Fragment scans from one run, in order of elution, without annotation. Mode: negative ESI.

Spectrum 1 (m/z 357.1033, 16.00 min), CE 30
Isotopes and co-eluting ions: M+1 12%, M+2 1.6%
68.995; 209
112.985; 999

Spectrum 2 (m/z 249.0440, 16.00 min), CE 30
112.985; 822
154.973; 999

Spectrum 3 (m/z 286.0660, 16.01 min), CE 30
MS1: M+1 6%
68.994; 243
106.985; 47
112.984; 999
183.913; 81
217.979; 63
221.780; 97

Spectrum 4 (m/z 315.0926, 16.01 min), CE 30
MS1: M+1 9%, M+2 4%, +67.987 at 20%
68.994; 227
112.984; 999

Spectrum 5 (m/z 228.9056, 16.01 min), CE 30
68.994; 260
112.984; 999
196.915; 115
228.906; 79

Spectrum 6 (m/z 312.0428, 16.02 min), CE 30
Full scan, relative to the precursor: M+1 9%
68.994; 138
112.984; 999
221.353; 121
301.531; 39

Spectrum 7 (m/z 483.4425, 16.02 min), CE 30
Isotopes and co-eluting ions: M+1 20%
56.983; 228
72.992; 304
75.008; 305
78.993; 305
100.003; 312
112.984; 299
209.886; 269
247.061; 267
292.086; 263
305.066; 287
408.994; 276
424.318; 279
483.442; 999

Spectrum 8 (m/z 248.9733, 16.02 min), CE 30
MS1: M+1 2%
112.984; 7
154.973; 9
248.973; 999

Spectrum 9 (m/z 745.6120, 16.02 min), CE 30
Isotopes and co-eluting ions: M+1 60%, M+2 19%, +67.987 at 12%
58.979; 761
62.062; 854
68.994; 979
82.958; 778
93.047; 879
95.859; 880
97.863; 769
264.207; 999
379.326; 879
388.088; 869
591.016; 964
616.955; 852
742.551; 942

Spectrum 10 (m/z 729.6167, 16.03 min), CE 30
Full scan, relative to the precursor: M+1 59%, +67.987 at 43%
56.080; 175
103.016; 189
131.166; 187
226.183; 195
266.927; 217
279.233; 999
280.237; 353
324.128; 202
357.992; 231
412.695; 223
422.457; 197
466.193; 254
607.924; 213
695.578; 200

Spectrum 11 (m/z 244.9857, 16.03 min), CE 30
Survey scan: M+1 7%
112.985; 21
118.923; 123
180.989; 999
224.129; 27

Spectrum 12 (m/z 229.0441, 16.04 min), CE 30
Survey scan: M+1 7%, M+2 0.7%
68.995; 269
112.985; 999
196.915; 122

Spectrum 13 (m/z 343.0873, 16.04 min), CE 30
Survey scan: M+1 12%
58.920; 37
68.994; 247
71.009; 28
112.963; 33
112.984; 999
122.914; 29
219.270; 37
275.102; 35
286.773; 30
329.697; 33
337.095; 37

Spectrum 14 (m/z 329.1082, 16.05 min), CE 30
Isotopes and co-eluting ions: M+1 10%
66.067; 20
67.034; 23
68.994; 261
90.932; 23
112.984; 999
146.923; 33
187.120; 28
187.197; 28
215.115; 28
224.828; 53

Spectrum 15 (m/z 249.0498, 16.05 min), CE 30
112.984; 829
154.973; 999
249.046; 661

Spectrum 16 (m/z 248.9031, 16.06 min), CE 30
112.984; 661
154.973; 999
248.901; 649

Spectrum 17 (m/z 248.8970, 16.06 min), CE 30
112.985; 930
154.973; 999

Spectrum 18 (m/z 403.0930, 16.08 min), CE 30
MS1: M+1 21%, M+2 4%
100.932; 638
112.985; 45
115.920; 999
116.928; 32
158.975; 621
224.882; 79
239.038; 32
251.244; 39
359.920; 33

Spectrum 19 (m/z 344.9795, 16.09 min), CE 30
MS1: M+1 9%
80.039; 79
97.896; 80
112.906; 72
112.984; 129
113.071; 62
115.920; 72
280.983; 999
301.076; 68
334.349; 87

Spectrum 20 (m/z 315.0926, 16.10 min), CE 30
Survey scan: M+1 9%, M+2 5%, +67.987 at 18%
68.994; 195
112.984; 999

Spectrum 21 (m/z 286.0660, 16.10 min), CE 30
68.995; 241
106.985; 71
112.985; 999
183.913; 89
217.979; 51
245.969; 33

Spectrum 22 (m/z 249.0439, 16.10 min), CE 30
112.984; 853
154.973; 999
249.042; 684

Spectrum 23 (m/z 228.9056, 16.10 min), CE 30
68.994; 273
112.984; 999
196.915; 118
228.906; 75

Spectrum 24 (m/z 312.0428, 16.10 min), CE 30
68.994; 170
112.984; 999

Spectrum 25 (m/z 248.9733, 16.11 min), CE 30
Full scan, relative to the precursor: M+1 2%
112.984; 8
154.973; 8
248.973; 999

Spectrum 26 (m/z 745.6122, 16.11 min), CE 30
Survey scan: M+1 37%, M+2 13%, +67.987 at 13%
53.057; 796
60.951; 990
61.067; 876
89.974; 877
155.053; 880
201.175; 866
357.387; 841
387.814; 823
422.306; 999
474.973; 868
478.334; 911
619.739; 963

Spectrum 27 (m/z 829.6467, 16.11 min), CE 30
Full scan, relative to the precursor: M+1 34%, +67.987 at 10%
76.918; 121
78.958; 550
91.082; 168
93.912; 138
118.961; 144
168.042; 999
175.804; 129
204.950; 132
310.662; 140
389.835; 141
458.166; 144
676.604; 148
769.623; 195

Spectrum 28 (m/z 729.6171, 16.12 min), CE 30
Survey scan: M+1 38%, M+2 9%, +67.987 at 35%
63.945; 999
69.070; 801
82.945; 870
222.034; 952
309.303; 902
336.788; 884
519.759; 841

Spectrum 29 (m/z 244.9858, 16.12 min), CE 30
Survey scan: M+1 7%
118.923; 94
180.989; 999
224.128; 24

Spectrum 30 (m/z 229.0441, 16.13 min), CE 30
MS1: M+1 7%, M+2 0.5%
68.994; 270
112.985; 999
196.916; 89

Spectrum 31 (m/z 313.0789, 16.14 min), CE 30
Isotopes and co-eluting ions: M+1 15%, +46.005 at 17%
68.994; 34
71.981; 25
74.990; 88
78.059; 27
91.021; 999
93.000; 49
112.984; 201
113.988; 41
144.964; 64
154.909; 28
297.047; 56

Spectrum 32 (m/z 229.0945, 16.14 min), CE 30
68.995; 263
112.985; 999
196.915; 69

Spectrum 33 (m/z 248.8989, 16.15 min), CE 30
112.984; 834
154.973; 999

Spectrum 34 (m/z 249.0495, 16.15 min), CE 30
112.985; 831
154.973; 999
249.046; 512

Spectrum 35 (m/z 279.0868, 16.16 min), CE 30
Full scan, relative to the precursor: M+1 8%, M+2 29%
50.989; 110
52.966; 111
65.955; 138
65.963; 122
118.991; 193
128.009; 723
215.114; 857
218.971; 151
243.110; 999

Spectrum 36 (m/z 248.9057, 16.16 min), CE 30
112.984; 712
154.973; 999

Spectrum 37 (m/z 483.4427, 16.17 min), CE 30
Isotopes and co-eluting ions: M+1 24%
51.910; 193
57.907; 165
72.992; 309
75.008; 383
85.892; 162
88.085; 204
109.949; 219
112.955; 181
184.996; 199
225.860; 200
225.923; 194
233.174; 214
317.316; 181
450.782; 190
483.441; 999

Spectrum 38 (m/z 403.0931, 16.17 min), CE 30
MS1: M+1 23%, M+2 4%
70.033; 34
76.100; 33
100.932; 584
112.984; 52
115.920; 999
127.139; 30
158.975; 580
224.882; 59
236.123; 39
312.353; 33

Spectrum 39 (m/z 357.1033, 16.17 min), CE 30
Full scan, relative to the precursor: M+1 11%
68.994; 232
112.984; 999

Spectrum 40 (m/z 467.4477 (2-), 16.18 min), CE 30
69.379; 87
70.354; 69
72.203; 76
78.370; 78
120.416; 79
124.133; 67
138.032; 68
143.129; 65
171.235; 79
190.988; 79
221.443; 156
221.459; 364
281.005; 83
293.571; 81
301.522; 128
309.335; 87
330.530; 73
384.748; 76
421.444; 79
467.447; 999
499.603; 76
841.150; 85

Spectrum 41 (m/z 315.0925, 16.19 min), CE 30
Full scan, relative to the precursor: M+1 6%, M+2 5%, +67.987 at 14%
68.995; 230
91.021; 96
93.018; 29
112.984; 999
223.084; 21

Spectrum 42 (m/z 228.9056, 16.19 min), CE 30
68.994; 274
112.984; 999
196.915; 73
228.906; 54

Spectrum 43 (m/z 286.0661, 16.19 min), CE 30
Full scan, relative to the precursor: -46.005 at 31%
68.995; 247
94.059; 25
106.985; 49
112.985; 999
183.913; 98
217.979; 30

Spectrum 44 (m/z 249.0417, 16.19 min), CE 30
112.984; 747
154.973; 999

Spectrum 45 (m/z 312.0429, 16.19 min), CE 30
68.994; 129
74.024; 22
78.917; 20
112.984; 999
177.893; 20
223.112; 28
223.127; 72
287.309; 22

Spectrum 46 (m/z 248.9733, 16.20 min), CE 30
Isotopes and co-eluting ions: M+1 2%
112.985; 7
154.973; 11
248.973; 999

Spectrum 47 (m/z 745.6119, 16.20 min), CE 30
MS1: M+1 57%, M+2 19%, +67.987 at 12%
57.913; 715
63.973; 899
66.055; 755
94.882; 762
94.942; 961
174.915; 939
207.128; 839
341.746; 954
422.061; 915
507.673; 983
699.605; 999

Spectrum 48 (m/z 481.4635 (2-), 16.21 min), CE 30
71.104; 159
75.401; 143
75.405; 173
81.752; 204
88.904; 165
97.764; 150
112.984; 226
118.090; 147
220.502; 139
221.349; 586
221.364; 432
221.410; 190
225.503; 142
226.738; 162
237.027; 141
247.767; 140
294.218; 163
301.530; 291
481.463; 999
729.021; 163
916.640; 149
936.920; 160

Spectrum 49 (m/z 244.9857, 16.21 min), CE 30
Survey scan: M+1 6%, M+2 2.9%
112.984; 27
118.923; 60
180.989; 999

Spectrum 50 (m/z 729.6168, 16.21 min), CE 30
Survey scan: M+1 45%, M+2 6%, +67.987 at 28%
93.035; 319
198.091; 343
215.171; 293
224.126; 999
299.720; 326
655.468; 340
701.097; 375

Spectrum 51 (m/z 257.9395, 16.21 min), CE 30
80.943; 8
81.970; 7
87.028; 7
112.985; 20
128.009; 41
145.941; 8
150.063; 7
173.113; 12
201.799; 9
221.178; 58
257.939; 999

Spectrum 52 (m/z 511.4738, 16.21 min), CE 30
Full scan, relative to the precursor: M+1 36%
66.055; 225
72.992; 331
75.008; 289
76.978; 241
91.021; 320
151.073; 222
154.999; 206
155.128; 194
221.163; 789
221.179; 771
234.233; 226
388.667; 217
511.475; 999

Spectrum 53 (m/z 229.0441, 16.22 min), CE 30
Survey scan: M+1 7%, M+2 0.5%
68.994; 281
112.984; 999
196.916; 85

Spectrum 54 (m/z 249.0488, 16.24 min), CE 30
112.985; 782
154.973; 999
249.046; 584

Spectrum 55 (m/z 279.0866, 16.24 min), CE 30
56.972; 121
64.049; 112
112.984; 139
118.992; 264
128.009; 601
200.976; 148
215.115; 999
243.110; 625

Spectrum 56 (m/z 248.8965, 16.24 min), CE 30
112.984; 961
154.973; 999

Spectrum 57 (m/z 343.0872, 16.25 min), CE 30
57.949; 36
68.994; 310
102.112; 38
112.984; 999
138.964; 38
146.889; 33
171.958; 42
184.996; 38
199.028; 36
219.254; 36
258.723; 39
259.000; 37

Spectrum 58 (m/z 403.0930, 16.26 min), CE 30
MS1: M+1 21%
81.021; 27
100.932; 637
110.005; 31
112.984; 50
115.920; 999
158.975; 629
193.180; 30
224.880; 57
224.892; 66

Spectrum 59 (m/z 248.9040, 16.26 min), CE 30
112.985; 999
154.973; 985

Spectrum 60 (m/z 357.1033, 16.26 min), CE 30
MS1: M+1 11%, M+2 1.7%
68.994; 230
112.984; 999

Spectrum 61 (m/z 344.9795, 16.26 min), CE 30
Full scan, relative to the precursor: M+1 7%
50.030; 62
55.062; 60
68.994; 69
92.984; 71
107.933; 62
112.985; 134
124.097; 69
137.133; 67
205.947; 59
212.007; 71
279.121; 73
280.983; 999
302.193; 68

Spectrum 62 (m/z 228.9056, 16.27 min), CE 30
68.994; 259
112.984; 999
196.915; 110
228.906; 69

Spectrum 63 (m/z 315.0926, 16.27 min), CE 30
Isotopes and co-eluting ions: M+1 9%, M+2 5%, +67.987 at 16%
68.994; 210
112.984; 999
201.099; 20
221.777; 35

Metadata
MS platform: Thermo Q Exactive HF-X Orbitrap
Method: reversed phase C30, polarity switching
Run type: pooled QC
Sample: chromatography: Reversed phase; Thermo Accucore C30 (150 x 2.1 mm, 2.6 µm); material: Blood (plasma); sample source: Plasma VLDL Fraction; sec fraction: QC Pool
Project: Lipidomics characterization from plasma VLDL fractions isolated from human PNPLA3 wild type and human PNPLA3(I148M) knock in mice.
